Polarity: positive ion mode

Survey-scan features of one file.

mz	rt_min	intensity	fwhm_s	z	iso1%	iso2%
928.574	17.57	8.6e1	17	1	50	-
849.503	17.57	3.7e1	4	-	-	-
182.190	17.58	1.2e2	3	1	16	-
236.963	17.58	4.1e1	13	-	-	-
190.963	17.58	3.7e1	3	-	-	-
103.958	17.60	1.1e2	5	-	-	-
342.262	17.60	7.3e1	5	-	-	-
105.957	17.60	4.0e1	4	-	-	-
102.091	17.64	8.3e1	11	-	-	-
606.285	17.64	7.5e1	11	-	-	-
529.391	17.67	3.9e1	10	-	-	-
889.540	17.67	3.8e1	14	-	-	-
146.981	17.68	5.3e1	7	-	-	-
975.567	17.69	4.3e1	5	-	-	-
849.510	17.69	3.5e1	4	-	-	-
105.956	17.70	4.8e1	7	-	-	-
888.530	17.73	6.4e1	6	-	-	-
956.610	17.74	5.9e1	6	-	-	-
335.263	17.74	4.8e1	6	-	-	-
273.167	17.78	3.6e1	2	-	-	-
899.452	17.80	1.1e2	3	-	-	-
957.600	17.81	1.5e2	3	-	-	-
802.535	17.81	1.4e2	3	-	-	-
112.518	17.81	1.4e2	3	-	-	-
856.490	17.81	1.2e2	2	-	-	-
595.474	17.81	1.1e2	2	-	-	-
879.469	17.81	1.1e2	3	-	-	-
304.894	17.81	1.1e2	5	-	-	-
113.017	17.81	1.1e2	3	-	-	-
526.209	17.82	1.3e2	2	-	-	-
185.990	17.82	1.3e2	3	-	-	-
273.894	17.82	1.2e2	3	-	-	-
395.739	17.82	1.1e2	2	-	-	-
485.239	17.82	1.1e2	4	-	-	-
102.509	17.82	8.8e1	4	-	-	-
488.261	17.82	6.6e1	3	-	-	-
161.972	17.82	5.6e1	3	-	-	-
764.539	17.82	5.4e1	3	-	-	-
135.974	17.83	1.1e2	3	-	-	-
289.886	17.83	1.1e2	3	-	-	-
283.854	17.83	7.3e1	2	-	-	-
363.801	17.83	7.2e1	4	-	-	-
484.235	17.83	7.0e1	4	-	-	-
244.889	17.83	6.6e1	3	-	-	-
521.712	17.83	5.7e1	3	-	-	-
444.837	17.83	4.9e1	4	-	-	-
108.516	17.83	4.9e1	7	-	-	-
313.904	17.83	1.3e2	5	-	-	-
248.863	17.83	1.1e2	3	-	-	-
105.959	17.83	6.7e1	8	-	-	-
238.899	17.83	5.8e1	5	-	-	-
153.961	17.84	1.0e2	5	-	-	-
493.748	17.84	8.2e1	3	-	-	-
496.743	17.85	1.1e2	5	-	-	-
126.970	17.85	1.0e2	12	-	-	-
155.971	17.85	9.6e1	9	-	-	-
109.969	17.85	9.4e1	5	-	-	-
195.996	17.85	8.4e1	4	-	-	-
179.994	17.85	4.1e1	6	-	-	-
496.249	17.86	1.5e2	6	-	-	-
149.991	17.86	9.9e1	9	-	-	-
110.980	17.86	7.2e1	5	-	-	-
239.899	17.86	4.1e1	4	-	-	-
177.054	17.86	3.6e1	4	-	-	-
176.954	17.88	1.4e2	2	-	-	-
137.926	17.88	5.8e1	2	-	-	-
110.953	17.88	4.7e1	4	-	-	-
277.862	17.89	6.3e1	4	-	-	-
298.870	17.89	4.7e1	3	-	-	-
201.974	17.89	8.1e1	2	-	-	-
147.935	17.89	6.3e1	3	-	-	-
241.887	17.89	5.7e1	6	-	-	-
165.987	17.90	3.7e1	3	-	-	-
156.978	17.91	7.7e1	4	-	-	-
116.968	17.91	5.7e1	4	-	-	-
153.964	17.91	4.9e1	6	-	-	-
149.937	17.92	9.4e1	24	-	-	-
294.864	17.92	6.1e1	8	-	-	-
330.798	17.92	5.3e1	4	-	-	-
245.861	17.92	5.0e1	4	-	-	-
110.019	17.93	8.4e1	7	-	-	-
242.886	17.93	3.4e1	10	-	-	-
271.891	17.94	6.2e1	11	-	-	-
158.004	17.94	5.6e1	11	-	-	-
119.961	17.94	3.8e1	12	-	-	-
366.801	17.94	3.7e1	3	-	-	-
263.871	17.94	8.2e1	5	-	-	-
277.865	17.94	6.4e1	6	-	-	-
270.878	17.94	5.2e1	5	-	-	-
404.787	17.94	4.0e1	5	-	-	-
112.960	17.95	1.4e2	11	-	-	-
330.792	17.95	4.7e1	6	-	-	-
272.898	17.95	4.5e1	7	-	-	-
306.890	17.96	6.4e1	7	-	-	-
241.883	17.96	4.9e1	6	-	-	-
250.858	17.96	4.4e1	8	-	-	-
318.793	17.97	5.6e1	7	-	-	-
114.280	17.97	5.3e1	8	-	-	-
122.968	17.97	4.9e1	10	-	-	-
408.784	17.98	9.7e1	10	-	-	-
285.890	17.98	5.6e1	4	-	-	-
299.882	17.98	5.3e1	9	-	-	-
479.694	17.98	4.1e1	4	-	-	-
114.226	17.98	3.4e1	3	-	-	-
244.871	17.99	8.9e1	6	-	-	-
260.884	17.99	4.9e1	5	-	-	-
365.790	17.99	4.5e1	8	-	-	-
177.055	17.99	4.0e1	30	-	-	-
277.859	18.00	5.7e1	8	-	-	-
288.887	18.00	4.6e1	3	-	-	-
136.462	18.00	3.4e1	13	-	-	-
363.792	18.00	1.0e2	11	-	-	-
159.969	18.01	1.3e2	51	-	-	-
263.867	18.01	8.8e1	19	-	-	-
296.871	18.01	4.9e1	8	-	-	-
696.537	18.02	3.4e1	5	-	-	-
289.888	18.03	6.9e1	23	-	-	-
406.776	18.03	4.2e1	10	-	-	-
250.860	18.03	3.8e1	13	-	-	-
657.586	18.03	3.5e1	4	-	-	-
594.618	18.03	3.4e1	5	-	-	-
261.867	18.04	1.2e2	3	-	-	-
298.870	18.04	9.7e1	6	-	-	-
255.854	18.04	9.0e1	16	-	-	-
383.835	18.04	5.1e1	6	-	-	-
489.731	18.04	4.5e1	6	-	-	-
409.767	18.04	4.1e1	6	-	-	-
131.976	18.05	5.8e1	13	-	-	-
343.813	18.05	4.1e1	6	-	-	-
475.696	18.05	4.1e1	4	-	-	-
477.692	18.05	3.7e1	5	-	-	-
147.935	18.05	8.4e1	11	-	-	-
513.682	18.05	3.6e1	4	-	-	-
276.893	18.05	3.6e1	5	-	-	-
133.979	18.05	3.5e1	4	-	-	-
114.224	18.05	3.4e1	8	-	-	-
294.874	18.06	5.9e1	11	-	-	-
407.759	18.06	5.9e1	5	-	-	-
145.930	18.06	4.8e1	10	-	-	-
288.890	18.06	4.4e1	9	-	-	-
439.765	18.06	4.2e1	4	-	-	-
396.747	18.06	3.7e1	7	-	-	-
300.872	18.07	1.2e2	8	-	-	-
298.867	18.07	9.8e1	8	-	-	-
299.877	18.07	6.5e1	6	-	-	-
404.762	18.07	6.3e1	8	-	-	-
476.694	18.07	3.9e1	7	-	-	-
297.875	18.08	5.6e1	15	-	-	-
441.763	18.08	4.8e1	18	-	-	-
156.969	18.09	5.7e1	5	-	-	-
379.840	18.09	5.1e1	4	-	-	-
445.759	18.09	4.8e1	4	-	-	-
398.748	18.09	4.7e1	8	-	-	-
546.651	18.09	4.3e1	7	-	-	-
549.644	18.09	4.1e1	4	-	-	-
659.575	18.09	3.6e1	4	-	-	-
516.682	18.09	3.5e1	6	-	-	-
253.855	18.10	1.2e2	26	-	-	-
304.871	18.10	1.1e2	5	-	-	-
138.981	18.10	8.1e1	10	-	-	-
483.715	18.10	4.5e1	4	-	-	-
514.670	18.10	3.7e1	7	-	-	-
550.650	18.10	3.5e1	6	-	-	-
185.987	18.10	3.4e1	30	-	-	-
402.751	18.10	7.5e1	5	-	-	-
399.748	18.10	6.7e1	7	-	-	-
442.762	18.10	5.4e1	9	-	-	-
397.754	18.10	4.6e1	4	-	-	-
261.859	18.11	1.0e2	11	-	-	-
388.841	18.11	5.6e1	6	-	-	-
443.771	18.11	5.0e1	7	-	-	-
401.752	18.12	7.7e1	10	-	-	-
400.745	18.12	4.5e1	5	-	-	-
547.652	18.12	4.0e1	5	-	-	-
439.758	18.13	4.5e1	10	-	-	-
385.838	18.14	6.9e1	8	-	-	-
489.739	18.14	5.4e1	5	-	-	-
126.967	18.14	4.2e1	8	-	-	-
440.765	18.14	3.6e1	7	-	-	-
437.755	18.14	3.6e1	4	-	-	-
381.840	18.16	7.6e1	18	-	-	-
299.877	18.16	4.9e1	4	-	-	-
345.811	18.16	4.1e1	7	-	-	-
444.772	18.16	3.9e1	6	-	-	-
708.546	18.16	3.4e1	7	-	-	-
545.647	18.16	4.5e1	9	-	-	-
383.840	18.17	9.2e1	8	-	-	-
117.935	18.17	4.3e1	25	-	-	-
301.860	18.18	5.7e1	4	-	-	-
446.764	18.18	4.1e1	3	-	-	-
397.745	18.18	3.8e1	16	-	-	-
385.840	18.20	8.8e1	15	-	-	-
342.813	18.20	4.9e1	10	-	-	-
388.838	18.21	5.6e1	4	-	-	-
297.874	18.21	5.3e1	3	-	-	-
548.640	18.21	4.9e1	4	-	-	-
345.899	18.21	4.2e1	14	-	-	-
486.747	18.21	4.0e1	4	-	-	-
300.874	18.22	9.7e1	6	-	-	-
344.816	18.22	3.5e1	8	-	-	-
298.867	18.23	7.3e1	7	-	-	-
487.737	18.23	6.1e1	4	-	-	-
343.810	18.23	4.0e1	7	-	-	-
405.751	18.24	6.2e1	18	-	-	-
384.840	18.25	1.1e2	16	-	-	-
386.841	18.26	1.1e2	32	-	-	-
255.854	18.26	7.8e1	15	-	-	-
379.838	18.26	6.9e1	16	-	-	-
378.837	18.26	6.4e1	12	-	-	-
377.842	18.27	5.6e1	9	-	-	-
339.816	18.27	5.3e1	13	-	-	-
406.763	18.27	4.6e1	6	-	-	-
341.816	18.27	6.4e1	18	-	-	-
485.739	18.27	4.6e1	7	-	-	-
398.753	18.27	4.0e1	6	-	-	-
384.844	18.29	1.1e2	4	-	-	-
156.972	18.29	6.3e1	6	-	-	-
118.945	18.29	4.0e1	3	-	-	-
347.902	18.29	3.6e1	15	-	-	-
299.880	18.29	3.4e1	6	-	-	-
289.890	18.30	4.3e1	4	-	-	-
493.738	18.30	4.1e1	12	-	-	-
490.744	18.31	5.0e1	11	-	-	-
303.863	18.31	4.3e1	4	-	-	-
484.744	18.31	3.7e1	6	-	-	-
485.748	18.32	6.0e1	14	-	-	-
339.820	18.32	5.1e1	4	-	-	-
443.760	18.32	3.6e1	12	-	-	-
403.746	18.34	5.4e1	5	-	-	-
404.747	18.34	3.6e1	4	-	-	-
388.846	18.35	5.0e1	4	-	-	-
258.875	18.36	1.1e2	7	-	-	-
488.735	18.36	5.3e1	7	-	-	-
149.933	18.36	4.9e1	4	-	-	-
486.739	18.36	4.6e1	7	-	-	-
345.896	18.37	3.8e1	8	-	-	-
139.989	18.38	1.1e2	16	-	-	-
382.841	18.38	1.4e2	45	-	-	-
384.839	18.38	1.2e2	26	-	-	-
379.842	18.39	6.6e1	29	-	-	-
406.757	18.39	4.4e1	5	-	-	-
404.756	18.39	4.0e1	8	-	-	-
489.746	18.40	8.0e1	12	-	-	-
145.929	18.41	4.3e1	4	-	-	-
116.953	18.42	3.7e1	9	-	-	-
149.935	18.43	5.5e1	17	-	-	-
297.871	18.43	4.0e1	5	-	-	-
161.974	18.43	3.6e1	11	-	-	-
340.814	18.43	3.6e1	18	-	-	-
380.841	18.43	1.3e2	32	-	-	-
298.867	18.43	5.8e1	11	-	-	-
344.814	18.43	4.2e1	6	-	-	-
343.814	18.44	5.6e1	18	-	-	-
385.841	18.46	8.3e1	14	-	-	-
377.842	18.46	5.7e1	8	-	-	-
345.817	18.46	4.4e1	3	-	-	-
347.906	18.48	3.8e1	9	-	-	-
486.739	18.48	3.7e1	6	-	-	-
490.753	18.49	5.4e1	8	-	-	-
377.840	18.49	4.6e1	10	-	-	-
401.741	18.49	3.6e1	4	-	-	-
488.747	18.49	7.0e1	16	-	-	-
281.055	18.49	4.3e1	4	-	-	-
256.859	18.51	6.4e1	10	-	-	-
388.847	18.51	6.0e1	6	-	-	-
287.888	18.51	5.6e1	16	-	-	-
118.944	18.51	5.4e1	12	-	-	-
186.982	18.52	1.2e2	4	-	-	-
186.957	18.53	1.5e2	4	-	-	-
381.842	18.53	8.0e1	10	-	-	-
258.875	18.54	7.5e1	5	-	-	-
491.752	18.54	6.3e1	9	-	-	-
399.743	18.54	3.6e1	5	-	-	-
381.838	18.55	6.5e1	3	-	-	-
388.840	18.55	5.5e1	13	-	-	-
300.873	18.55	5.1e1	5	-	-	-
281.050	18.55	4.6e1	19	-	-	-
343.815	18.55	4.3e1	2	-	-	-
336.818	18.56	3.4e1	18	-	-	-
147.943	18.57	7.1e1	4	-	-	-
342.814	18.57	5.1e1	22	-	-	-
339.822	18.57	4.8e1	5	-	-	-
116.952	18.58	3.6e1	4	-	-	-
344.814	18.59	4.7e1	11	-	-	-
493.738	18.59	3.9e1	3	-	-	-
488.744	18.60	6.4e1	3	-	-	-
138.971	18.60	3.7e1	9	-	-	-
381.848	18.61	6.6e1	5	-	-	-
256.852	18.61	4.1e1	4	-	-	-
381.840	18.62	5.9e1	9	-	-	-
378.841	18.62	5.3e1	12	-	-	-
161.971	18.63	4.3e1	27	-	-	-
485.744	18.64	5.4e1	6	-	-	-
257.851	18.64	4.6e1	14	-	-	-
486.748	18.64	3.9e1	3	-	-	-
147.954	18.65	4.7e1	4	-	-	-
147.934	18.65	3.5e1	4	-	-	-
186.981	18.66	1.2e2	4	-	-	-
341.813	18.67	6.1e1	32	-	-	-
490.741	18.67	4.8e1	6	-	-	-
149.938	18.68	4.9e1	4	-	-	-
379.837	18.68	4.8e1	4	-	-	-
139.961	18.69	7.5e1	4	-	-	-
253.855	18.69	3.5e1	12	-	-	-
281.051	18.70	4.1e1	5	-	-	-
256.856	18.70	4.0e1	4	-	-	-
383.845	18.71	9.3e1	5	-	-	-
342.812	18.71	5.3e1	10	-	-	-
386.838	18.73	6.9e1	13	-	-	-
117.964	18.73	5.3e1	10	-	-	-
281.056	18.73	4.5e1	4	-	-	-
183.968	18.74	3.5e1	10	-	-	-
384.846	18.76	8.4e1	6	-	-	-
300.864	18.76	4.3e1	4	-	-	-
185.991	18.76	3.6e1	10	-	-	-
485.742	18.77	4.6e1	14	-	-	-
379.842	18.77	4.5e1	11	-	-	-
259.856	18.79	5.8e1	5	-	-	-
149.936	18.79	5.7e1	5	-	-	-
381.838	18.81	5.1e1	5	-	-	-
142.991	18.82	7.3e1	13	-	-	-
343.811	18.82	5.5e1	13	-	-	-
223.062	18.82	3.6e1	12	-	-	-
186.981	18.83	1.3e2	3	-	-	-
339.819	18.83	6.5e1	5	-	-	-
345.814	18.84	5.1e1	19	-	-	-
405.750	18.84	3.7e1	3	-	-	-
139.989	18.85	1.1e2	27	-	-	-
385.841	18.85	5.9e1	20	-	-	-
340.818	18.85	4.0e1	5	-	-	-
490.751	18.85	3.5e1	5	-	-	-
489.748	18.86	4.6e1	12	-	-	-
144.963	18.87	3.8e1	13	-	-	-
147.944	18.88	7.5e1	10	-	-	-
384.842	18.88	7.3e1	23	-	-	-
377.846	18.88	3.6e1	14	-	-	-
339.814	18.90	5.8e1	26	-	-	-
342.815	18.91	5.2e1	21	-	-	-
223.064	18.91	3.5e1	7	-	-	-
297.082	18.92	7.2e1	29	-	-	-
377.839	18.92	3.7e1	8	-	-	-
125.966	18.93	5.5e1	46	-	-	-
485.732	18.94	3.7e1	3	-	-	-
177.057	18.95	3.5e1	5	-	-	-
340.813	18.96	3.8e1	10	-	-	-
341.815	18.97	5.5e1	13	-	-	-
281.052	18.97	5.3e1	19	-	-	-
381.841	18.98	5.3e1	13	-	-	-
485.743	19.00	3.6e1	3	-	-	-
117.958	19.01	4.2e1	7	-	-	-
344.816	19.04	4.6e1	10	-	-	-
149.938	19.04	4.8e1	4	-	-	-
125.968	19.04	4.1e1	3	-	-	-
300.861	19.04	3.9e1	8	-	-	-
117.981	19.05	3.8e1	15	-	-	-
161.969	19.07	4.3e1	9	-	-	-
382.840	19.08	6.3e1	26	-	-	-
347.814	19.09	4.1e1	7	-	-	-
182.964	19.10	1.4e2	10	-	-	-
118.945	19.10	4.8e1	30	-	-	-
339.819	19.13	4.8e1	5	-	-	-
379.844	19.14	3.7e1	8	-	-	-
339.815	19.18	4.4e1	4	-	-	-
297.083	19.20	6.9e1	11	-	-	-
147.945	19.20	6.8e1	6	-	-	-
380.842	19.22	5.7e1	15	-	-	-
341.817	19.22	5.2e1	3	-	-	-
117.962	19.23	4.7e1	16	-	-	-
343.811	19.23	4.5e1	11	-	-	-
381.835	19.24	4.2e1	14	-	-	-
339.813	19.25	4.7e1	6	-	-	-
258.876	19.25	3.9e1	4	-	-	-
259.862	19.25	3.5e1	5	-	-	-
386.841	19.26	4.7e1	3	-	-	-
385.840	19.27	4.7e1	10	-	-	-
341.819	19.29	4.6e1	4	-	-	-
146.954	19.29	3.6e1	7	-	-	-
144.967	19.30	4.6e1	6	-	-	-
142.959	19.31	5.5e1	7	-	-	-
384.841	19.31	4.9e1	4	-	-	-
223.068	19.33	3.6e1	9	-	-	-
339.819	19.34	4.5e1	6	-	-	-
381.841	19.35	4.5e1	13	-	-	-
177.055	19.35	3.5e1	23	-	-	-
144.962	19.37	3.6e1	12	-	-	-
149.938	19.40	5.3e1	11	-	-	-
339.813	19.40	4.9e1	3	-	-	-
147.955	19.41	4.4e1	6	-	-	-
342.810	19.44	4.4e1	4	-	-	-
159.966	19.44	3.7e1	5	-	-	-
125.968	19.46	4.3e1	5	-	-	-
